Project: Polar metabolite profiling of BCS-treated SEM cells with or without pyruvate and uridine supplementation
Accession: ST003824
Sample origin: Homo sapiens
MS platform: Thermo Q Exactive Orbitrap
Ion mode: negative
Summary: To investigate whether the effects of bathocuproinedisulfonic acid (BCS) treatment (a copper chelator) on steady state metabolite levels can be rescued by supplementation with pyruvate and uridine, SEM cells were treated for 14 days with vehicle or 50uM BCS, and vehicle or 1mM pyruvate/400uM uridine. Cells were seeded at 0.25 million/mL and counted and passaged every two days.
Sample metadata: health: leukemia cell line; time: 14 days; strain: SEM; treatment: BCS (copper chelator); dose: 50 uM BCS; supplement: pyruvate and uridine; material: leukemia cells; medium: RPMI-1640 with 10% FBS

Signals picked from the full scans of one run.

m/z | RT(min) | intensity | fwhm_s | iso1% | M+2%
232.007 | 6.47 | 5.9e4 | 6 | - | -
593.978 | 6.49 | 3.8e5 | 36 | - | -
362.946 | 6.49 | 1.6e5 | 40 | - | -
349.014 | 6.49 | 7.8e4 | 23 | - | -
384.975 | 6.50 | 4.0e5 | 50 | - | -
80.780 | 6.50 | 3.9e5 | 28 | - | -
748.980 | 6.50 | 3.4e5 | 36 | - | -
363.017 | 6.50 | 2.5e5 | 31 | - | -
185.155 | 6.50 | 1.8e5 | 137 | - | -
80.891 | 6.50 | 1.3e5 | 13 | - | -
201.982 | 6.50 | 9.4e4 | 9 | - | -
112.012 | 6.50 | 8.5e4 | 9 | - | -
207.051 | 6.50 | 7.7e4 | 6 | - | -
317.043 | 6.50 | 6.9e4 | 12 | - | -
574.083 | 6.50 | 5.8e4 | 28 | - | -
554.008 | 6.52 | 3.4e5 | 32 | - | -
187.022 | 6.52 | 3.2e5 | 49 | - | -
113.024 | 6.52 | 1.0e5 | 19 | - | -
354.011 | 6.52 | 9.1e4 | 42 | - | -
362.808 | 6.52 | 8.9e4 | 7 | - | -
154.996 | 6.52 | 7.7e4 | 7 | - | -
288.034 | 6.52 | 7.6e4 | 12 | - | -
100.012 | 6.52 | 7.2e4 | 6 | - | -
197.913 | 6.52 | 7.2e4 | 24 | - | -
154.087 | 6.52 | 7.1e4 | 7 | - | -
287.923 | 6.52 | 5.8e4 | 14 | - | -
255.019 | 6.52 | 5.4e4 | 8 | - | -
363.039 | 6.54 | 1.7e5 | 46 | - | -
395.177 | 6.54 | 8.7e4 | 6 | - | -
229.986 | 6.55 | 9.0e5 | 3 | - | -
350.976 | 6.55 | 6.4e5 | 3 | 16 | -
273.976 | 6.55 | 1.8e5 | 3 | - | -
216.030 | 6.55 | 1.2e5 | 34 | - | -
303.975 | 6.55 | 1.1e5 | 2 | - | -
200.174 | 6.55 | 1.0e5 | 24 | - | -
274.891 | 6.55 | 9.3e4 | 10 | - | -
204.012 | 6.55 | 7.8e4 | 9 | - | -
762.970 | 6.55 | 7.3e4 | 9 | - | -
459.905 | 6.55 | 7.0e4 | 18 | - | -
141.092 | 6.55 | 5.8e4 | 6 | - | -
335.059 | 6.57 | 5.7e4 | 19 | - | -
171.103 | 6.57 | 3.2e5 | 149 | - | -
197.978 | 6.57 | 1.3e5 | 24 | - | -
200.986 | 6.57 | 1.0e5 | 13 | - | -
465.009 | 6.57 | 7.1e4 | 13 | - | -
228.205 | 6.57 | 6.2e4 | 7 | - | -
108.003 | 6.60 | 1.8e5 | 8 | - | -
233.015 | 6.60 | 8.5e4 | 9 | - | -
553.003 | 6.62 | 1.3e6 | 42 | - | -
99.009 | 6.62 | 1.2e6 | 6 | - | -
117.019 | 6.62 | 4.0e5 | 12 | - | -
135.971 | 6.62 | 1.3e5 | 60 | - | -
229.986 | 6.65 | 1.1e6 | 6 | - | -
260.992 | 6.65 | 5.7e5 | 6 | - | -
350.976 | 6.65 | 5.5e5 | 6 | - | -
157.087 | 6.65 | 3.2e5 | 143 | - | -
275.979 | 6.65 | 2.5e5 | 7 | - | -
273.976 | 6.65 | 2.0e5 | 6 | - | -
303.974 | 6.65 | 1.6e5 | 7 | - | -
367.991 | 6.65 | 1.1e5 | 7 | - | -
321.985 | 6.65 | 9.6e4 | 9 | - | -
736.996 | 6.65 | 9.4e4 | 7 | - | -
233.981 | 6.65 | 8.8e4 | 5 | - | -
207.023 | 6.65 | 7.1e4 | 6 | - | -
117.056 | 6.65 | 6.8e4 | 32 | - | -
274.006 | 6.65 | 6.5e4 | 9 | - | -
94.995 | 6.65 | 6.3e4 | 9 | - | -
96.009 | 6.67 | 6.9e4 | 11 | - | -
277.995 | 6.67 | 5.3e4 | 6 | - | -
308.981 | 6.70 | 7.2e5 | 6 | - | -
394.944 | 6.70 | 5.9e5 | 8 | - | -
812.923 | 6.70 | 4.2e5 | 8 | - | -
276.987 | 6.70 | 3.7e5 | 6 | - | -
274.997 | 6.70 | 1.7e5 | 11 | - | -
91.022 | 6.70 | 8.2e4 | 8 | - | -
261.995 | 6.70 | 6.3e4 | 16 | - | -
112.988 | 6.72 | 5.3e5 | 9 | - | -
425.988 | 6.72 | 2.4e5 | 27 | - | -
80.780 | 6.72 | 1.7e5 | 8 | - | -
362.969 | 6.72 | 1.6e5 | 8 | - | -
182.999 | 6.72 | 9.6e4 | 9 | - | -
143.108 | 6.75 | 1.1e6 | 81 | - | -
729.997 | 6.75 | 1.8e5 | 9 | - | -
770.962 | 6.75 | 1.0e5 | 12 | - | -
172.142 | 6.75 | 8.4e4 | 11 | - | -
213.150 | 6.75 | 6.0e4 | 9 | - | -
802.933 | 6.77 | 7.2e4 | 11 | - | -
116.983 | 6.77 | 6.7e4 | 12 | - | -
334.975 | 6.79 | 5.7e4 | 20 | - | -
584.977 | 6.80 | 2.1e5 | 8 | 21 | -
108.004 | 6.80 | 1.4e5 | 17 | - | -
721.001 | 6.80 | 8.0e4 | 20 | - | -
173.118 | 6.80 | 7.2e4 | 30 | - | -
288.034 | 6.80 | 5.9e4 | 8 | - | -
129.030 | 6.80 | 5.5e4 | 14 | - | -
293.997 | 6.80 | 5.3e4 | 5 | - | -
409.043 | 6.82 | 9.8e5 | 3 | 14 | -
260.993 | 6.82 | 8.0e5 | 5 | - | -
276.987 | 6.82 | 6.3e5 | 3 | - | -
275.979 | 6.82 | 5.0e5 | 4 | - | -
350.976 | 6.82 | 4.9e5 | 5 | - | -
273.976 | 6.82 | 4.7e5 | 4 | - | -
289.037 | 6.82 | 4.6e5 | 3 | - | -
303.974 | 6.82 | 3.5e5 | 4 | - | -
427.054 | 6.82 | 3.2e5 | 3 | - | -
416.947 | 6.82 | 3.1e5 | 6 | 23 | -
408.060 | 6.82 | 3.0e5 | 3 | 16 | -
143.071 | 6.82 | 2.6e5 | 150 | - | -
274.000 | 6.82 | 2.5e5 | 3 | - | -
98.743 | 6.82 | 2.2e5 | 6 | - | -
261.980 | 6.82 | 2.2e5 | 3 | - | -
394.760 | 6.82 | 2.0e5 | 5 | - | -
395.176 | 6.82 | 2.0e5 | 9 | - | -
408.046 | 6.82 | 1.6e5 | 8 | - | -
426.070 | 6.82 | 1.3e5 | 3 | - | -
151.994 | 6.82 | 1.2e5 | 27 | - | -
288.041 | 6.82 | 1.1e5 | 3 | - | -
172.958 | 6.82 | 1.1e5 | 8 | - | -
137.104 | 6.82 | 1.0e5 | 17 | - | -
407.063 | 6.82 | 1.0e5 | 3 | - | -
423.059 | 6.82 | 9.9e4 | 3 | - | -
321.985 | 6.82 | 8.7e4 | 5 | - | -
211.134 | 6.82 | 6.8e4 | 12 | - | -
199.098 | 6.82 | 6.7e4 | 27 | - | -
159.015 | 6.82 | 5.9e4 | 12 | - | -
197.913 | 6.82 | 5.3e4 | 15 | - | -
338.015 | 6.85 | 2.5e5 | 84 | - | -
335.033 | 6.85 | 9.0e4 | 20 | - | -
127.076 | 6.85 | 8.1e4 | 21 | - | -
431.049 | 6.85 | 6.8e4 | 18 | - | -
372.994 | 6.88 | 6.8e4 | 19 | - | -
134.025 | 6.88 | 6.2e4 | 11 | - | -
118.030 | 6.88 | 6.0e4 | 17 | - | -
415.010 | 6.88 | 5.8e4 | 29 | - | -
229.986 | 6.90 | 3.7e5 | 3 | - | -
255.019 | 6.90 | 7.9e4 | 24 | - | -
182.999 | 6.90 | 5.3e4 | 14 | - | -
172.958 | 6.93 | 5.3e4 | 15 | - | -
112.988 | 6.95 | 6.5e5 | 20 | - | -
334.996 | 6.95 | 1.0e5 | 29 | - | -
254.015 | 6.98 | 1.2e6 | 24 | - | -
111.009 | 6.98 | 1.1e6 | 9 | - | -
236.005 | 6.98 | 2.5e5 | 27 | - | -
159.066 | 6.98 | 8.2e4 | 26 | - | -
356.999 | 7.00 | 2.7e5 | 20 | - | -
364.052 | 7.00 | 1.6e5 | 17 | - | -
527.043 | 7.00 | 1.3e5 | 25 | 27 | -
209.003 | 7.00 | 1.2e5 | 27 | - | -
509.033 | 7.00 | 1.2e5 | 18 | - | -
335.000 | 7.00 | 9.0e4 | 11 | - | -
228.993 | 7.02 | 7.2e4 | 16 | - | -
87.009 | 7.03 | 5.7e5 | 6 | - | -
103.004 | 7.03 | 7.4e4 | 26 | - | -
260.992 | 7.05 | 3.5e5 | 3 | 11 | -
276.987 | 7.05 | 1.8e5 | 3 | - | -
586.993 | 7.05 | 1.6e5 | 3 | - | -
229.987 | 7.05 | 1.3e5 | 3 | - | -
350.976 | 7.05 | 1.3e5 | 3 | - | -
394.759 | 7.05 | 8.3e4 | 7 | - | -
275.980 | 7.05 | 7.9e4 | 6 | - | -
112.012 | 7.05 | 8.4e4 | 26 | - | -
132.982 | 7.05 | 7.8e4 | 21 | - | -
100.004 | 7.05 | 7.5e4 | 17 | - | -
100.012 | 7.05 | 5.7e4 | 20 | - | -
365.036 | 7.08 | 1.0e6 | 23 | 15 | -
347.026 | 7.08 | 7.1e5 | 17 | 16 | -
141.017 | 7.08 | 1.4e5 | 17 | - | -
144.002 | 7.08 | 1.1e5 | 26 | - | -
174.992 | 7.08 | 1.0e5 | 21 | - | -
170.008 | 7.08 | 7.1e4 | 15 | - | -
234.976 | 7.08 | 5.9e4 | 6 | - | -
207.023 | 7.08 | 5.4e4 | 23 | - | -
355.052 | 7.10 | 3.7e5 | 8 | 14 | -
337.041 | 7.10 | 1.4e5 | 6 | - | -
217.083 | 7.10 | 1.4e5 | 12 | - | -
122.033 | 7.10 | 9.9e4 | 85 | - | -
124.988 | 7.10 | 9.6e4 | 18 | - | -
217.003 | 7.10 | 9.3e4 | 11 | - | -
203.023 | 7.10 | 7.8e4 | 9 | - | -
182.989 | 7.10 | 6.2e4 | 21 | - | -
152.035 | 7.10 | 6.1e4 | 20 | - | -
379.015 | 7.12 | 6.4e4 | 20 | - | -
320.063 | 7.13 | 1.1e6 | 6 | 11 | -
790.942 | 7.13 | 9.5e5 | 5 | - | -
302.052 | 7.13 | 7.7e5 | 7 | 12 | -
122.085 | 7.13 | 7.1e5 | 6 | - | -
201.026 | 7.13 | 4.6e5 | 24 | - | -
394.992 | 7.13 | 1.7e5 | 6 | - | -
153.991 | 7.13 | 1.3e5 | 9 | - | -
169.087 | 7.13 | 1.3e5 | 134 | - | -
98.743 | 7.13 | 5.7e4 | 5 | - | -
189.004 | 7.15 | 6.1e5 | 47 | - | -
115.040 | 7.15 | 4.4e5 | 132 | - | -
386.973 | 7.15 | 4.1e5 | 9 | 17 | -
378.988 | 7.15 | 2.5e5 | 9 | - | -
782.950 | 7.15 | 2.2e5 | 7 | - | -
338.073 | 7.15 | 2.1e5 | 6 | - | -
273.073 | 7.15 | 1.5e5 | 10 | - | -
319.078 | 7.15 | 1.3e5 | 6 | - | -
169.016 | 7.15 | 1.1e5 | 30 | - | -
